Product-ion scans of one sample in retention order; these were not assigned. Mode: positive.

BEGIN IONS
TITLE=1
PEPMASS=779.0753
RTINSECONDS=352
184.073 100
562.497 8
595.464 7
719.458 8
743.635 2
756.542 41
768.573 5
END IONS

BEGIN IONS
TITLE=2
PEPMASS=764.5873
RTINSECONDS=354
86.102 2
184.074 61
579.544 12
623.511 30
706.534 100
END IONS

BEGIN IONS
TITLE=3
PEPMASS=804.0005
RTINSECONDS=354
184.074 36
184.092 13
185.069 6
186.076 3
591.954 8
620.462 8
621.483 5
663.930 11
744.548 11
745.549 100
767.980 3
END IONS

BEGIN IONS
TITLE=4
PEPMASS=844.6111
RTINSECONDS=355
162.957 1
184.073 6
185.078 1
186.075 1
264.270 7
282.280 1
408.220 1
502.501 4
504.514 1
520.506 3
520.536 1
661.436 1
661.461 2
785.448 11
785.569 1
785.622 1
786.581 4
786.611 1
804.563 1
826.560 1
841.928 2
844.610 100
END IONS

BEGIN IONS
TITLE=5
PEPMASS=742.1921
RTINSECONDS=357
86.098 4
125.002 18
166.065 4
184.074 100
185.075 5
262.250 6
306.273 4
308.302 5
396.234 5
528.513 26
529.512 6
546.529 13
547.518 3
574.493 6
661.020 3
682.446 8
692.484 3
709.450 3
711.574 3
729.534 3
738.520 2
739.718 2
END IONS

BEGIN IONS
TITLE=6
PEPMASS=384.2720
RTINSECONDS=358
69.071 1
86.099 2
104.108 1
118.921 6
136.930 5
162.947 33
177.987 1
180.962 1
184.073 4
222.018 9
240.035 3
262.255 16
264.268 2
265.160 1
284.292 1
320.227 5
322.249 3
369.272 5
375.267 29
375.295 2
381.163 2
384.273 100
END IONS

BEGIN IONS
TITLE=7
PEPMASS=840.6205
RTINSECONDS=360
184.073 19
782.569 100
END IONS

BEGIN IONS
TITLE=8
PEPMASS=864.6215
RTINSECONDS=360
184.073 18
806.569 100
864.624 13
END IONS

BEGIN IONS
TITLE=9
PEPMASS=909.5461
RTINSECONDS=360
104.107 14
184.072 23
184.084 3
283.019 11
627.526 16
806.554 47
806.580 16
909.555 100
END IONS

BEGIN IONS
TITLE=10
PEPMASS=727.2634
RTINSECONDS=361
184.074 100
299.254 10
668.498 8
END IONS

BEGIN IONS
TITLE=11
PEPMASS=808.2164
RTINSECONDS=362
86.099 2
125.000 6
184.074 100
185.077 15
805.004 3
806.568 3
END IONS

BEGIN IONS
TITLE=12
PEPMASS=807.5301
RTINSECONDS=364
86.099 4
125.001 11
184.074 100
184.856 7
184.968 3
185.076 37
496.339 3
497.343 3
805.013 18
END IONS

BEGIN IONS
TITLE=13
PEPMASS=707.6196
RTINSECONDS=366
125.000 3
184.073 100
185.077 28
186.077 11
END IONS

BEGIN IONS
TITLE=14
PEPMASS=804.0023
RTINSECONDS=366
86.098 3
125.001 6
184.073 100
185.076 16
186.080 2
724.331 4
782.548 7
782.575 10
783.563 16
783.591 7
783.615 2
784.572 16
784.608 2
END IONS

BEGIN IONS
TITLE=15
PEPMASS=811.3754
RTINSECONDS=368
86.097 4
125.004 6
184.074 100
185.076 35
185.097 3
186.079 20
188.087 7
626.518 6
END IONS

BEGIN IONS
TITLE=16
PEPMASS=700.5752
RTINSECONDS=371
236.233 8
264.265 41
502.497 22
520.505 55
682.561 100
END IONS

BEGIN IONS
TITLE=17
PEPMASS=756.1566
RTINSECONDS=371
125.000 6
184.073 100
185.074 2
END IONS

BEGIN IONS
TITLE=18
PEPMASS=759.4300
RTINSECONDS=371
86.098 3
125.000 7
184.073 100
185.076 28
757.169 9
END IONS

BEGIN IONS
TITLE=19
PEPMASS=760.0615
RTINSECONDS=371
86.098 3
125.000 6
184.073 100
185.076 22
757.163 5
END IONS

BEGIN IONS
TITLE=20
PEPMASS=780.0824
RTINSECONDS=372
184.075 77
758.573 23
758.589 5
759.574 100
760.555 42
END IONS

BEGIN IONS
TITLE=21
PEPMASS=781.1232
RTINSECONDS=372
184.075 100
597.484 80
721.487 76
759.565 19
END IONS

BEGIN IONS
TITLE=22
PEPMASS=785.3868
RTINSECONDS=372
86.099 3
124.999 5
184.073 100
185.076 29
186.076 16
783.107 3
783.583 3
END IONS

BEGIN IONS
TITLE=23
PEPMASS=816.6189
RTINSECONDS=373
184.074 24
758.568 100
816.618 13
END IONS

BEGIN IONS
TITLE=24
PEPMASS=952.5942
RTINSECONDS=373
184.072 14
758.570 100
952.598 16
END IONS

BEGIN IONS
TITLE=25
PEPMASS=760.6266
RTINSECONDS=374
86.098 3
125.000 6
184.073 100
185.076 50
186.077 25
758.164 11
END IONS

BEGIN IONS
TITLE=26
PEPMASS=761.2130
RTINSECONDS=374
86.098 3
125.000 6
184.073 100
185.076 32
186.078 13
758.164 3
END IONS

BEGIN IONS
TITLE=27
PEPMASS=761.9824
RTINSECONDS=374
86.098 2
125.000 5
184.073 100
185.076 43
186.077 30
187.080 4
759.161 5
END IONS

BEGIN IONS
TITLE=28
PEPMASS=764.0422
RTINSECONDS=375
184.073 9
185.077 9
186.078 7
623.503 100
762.109 3
END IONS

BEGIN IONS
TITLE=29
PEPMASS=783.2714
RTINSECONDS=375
86.097 2
125.000 5
184.073 100
185.076 4
END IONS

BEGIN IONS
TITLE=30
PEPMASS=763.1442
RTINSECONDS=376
86.101 3
125.000 10
184.074 100
185.077 58
186.079 31
187.081 12
623.506 29
END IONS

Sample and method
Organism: Homo sapiens
Method: QTOF positive mode
Material: plasma
Title: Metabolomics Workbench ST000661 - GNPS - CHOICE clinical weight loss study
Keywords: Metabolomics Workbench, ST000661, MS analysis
